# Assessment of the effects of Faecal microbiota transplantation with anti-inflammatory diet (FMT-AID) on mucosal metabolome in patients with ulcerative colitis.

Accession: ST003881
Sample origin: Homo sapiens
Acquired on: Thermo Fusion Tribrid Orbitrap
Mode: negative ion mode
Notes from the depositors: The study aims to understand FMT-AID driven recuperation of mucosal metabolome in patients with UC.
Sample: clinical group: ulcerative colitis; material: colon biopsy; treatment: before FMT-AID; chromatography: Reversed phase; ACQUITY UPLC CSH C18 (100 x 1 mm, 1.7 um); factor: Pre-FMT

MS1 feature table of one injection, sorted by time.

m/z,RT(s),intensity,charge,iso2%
325.032,237,3.7e4,-,-
596.171,237,3.6e4,-,-
572.147,237,3.3e4,-,-
345.080,237,3.1e4,-,-
412.043,237,2.9e4,-,-
627.086,237,2.5e4,-,-
283.082,237,2.4e4,-,-
427.007,237,2.3e4,-,-
415.004,237,1.7e4,-,-
471.036,237,1.7e4,-,-
421.098,237,1.5e4,-,-
400.020,237,1.3e4,-,-
327.029,237,1.1e4,-,-
380.061,237,1.1e4,-,-
199.022,239,4.9e4,-,-
87.045,239,3.6e4,-,-
267.063,239,2.5e4,-,-
418.060,239,2.3e4,-,-
547.120,239,2.2e4,-,-
532.190,239,2.0e4,-,-
318.167,239,1.9e4,-,-
275.957,239,1.3e4,-,-
268.130,239,1.1e4,-,-
282.975,239,9.5e3,-,-
480.030,239,9.0e3,-,-
280.939,239,6.4e3,-,-
235.082,240,5.3e4,-,-
90.994,240,4.3e4,-,-
202.072,240,2.6e4,-,-
214.987,240,2.3e4,-,-
221.004,240,1.7e4,-,-
351.132,240,1.4e4,-,-
426.022,240,1.4e4,-,-
346.162,240,7.7e3,-,-
919.305,240,7.0e3,-,-
173.538,242,3.6e4,-,-
397.173,242,1.1e4,-,-
352.114,242,8.1e3,-,-
376.086,242,8.1e3,-,-
150.026,242,7.4e3,-,-
486.221,244,6.4e4,1,-
340.152,244,4.3e4,-,-
197.058,244,3.5e4,-,-
160.007,244,2.3e4,-,-
211.073,244,2.0e4,-,-
229.874,244,1.5e4,-,-
321.050,244,1.4e4,-,-
399.200,244,1.3e4,-,-
408.153,244,9.8e3,-,-
169.087,244,8.7e3,-,-
355.235,244,8.0e3,-,-
227.894,244,7.4e3,-,-
322.887,244,7.2e3,-,-
429.127,246,1.3e5,1,-
207.078,246,3.0e4,-,-
373.100,246,2.6e4,-,-
275.065,246,2.2e4,-,-
89.033,246,2.1e4,-,-
332.147,246,2.0e4,-,-
190.051,246,1.9e4,-,-
275.880,246,1.6e4,-,-
174.002,246,9.1e3,-,-
251.104,246,9.1e3,-,-
228.960,246,8.7e3,-,-
139.004,246,8.6e3,-,-
286.970,246,8.5e3,-,-
208.935,246,8.2e3,-,-
112.004,246,8.0e3,-,-
143.935,246,7.8e3,-,-
91.013,247,4.6e4,-,-
266.090,247,3.3e4,-,-
378.919,247,2.1e4,-,-
319.066,247,1.4e4,-,-
272.967,247,1.3e4,-,-
246.968,247,1.1e4,-,-
369.022,247,1.1e4,-,-
410.032,247,9.7e3,-,-
375.878,247,8.6e3,-,-
137.036,247,8.2e3,-,-
170.018,247,7.3e3,-,-
237.908,247,6.9e3,-,-
200.056,247,6.3e3,-,-
315.084,249,6.8e4,1,-
231.045,249,3.3e4,-,-
446.189,249,1.9e4,-,-
295.094,249,1.9e4,-,-
308.162,249,1.7e4,-,-
549.088,249,1.2e4,-,-
238.997,249,1.1e4,-,-
377.073,249,1.1e4,-,-
243.947,249,1.1e4,-,-
73.029,249,9.0e3,-,-
117.919,249,7.8e3,-,-
225.017,249,7.7e3,-,-
199.098,249,7.2e3,-,-
257.078,251,1.1e5,-,-
320.074,251,6.8e4,-,-
145.062,251,6.5e4,-,-
293.055,251,5.4e4,-,-
295.052,251,1.9e4,-,-
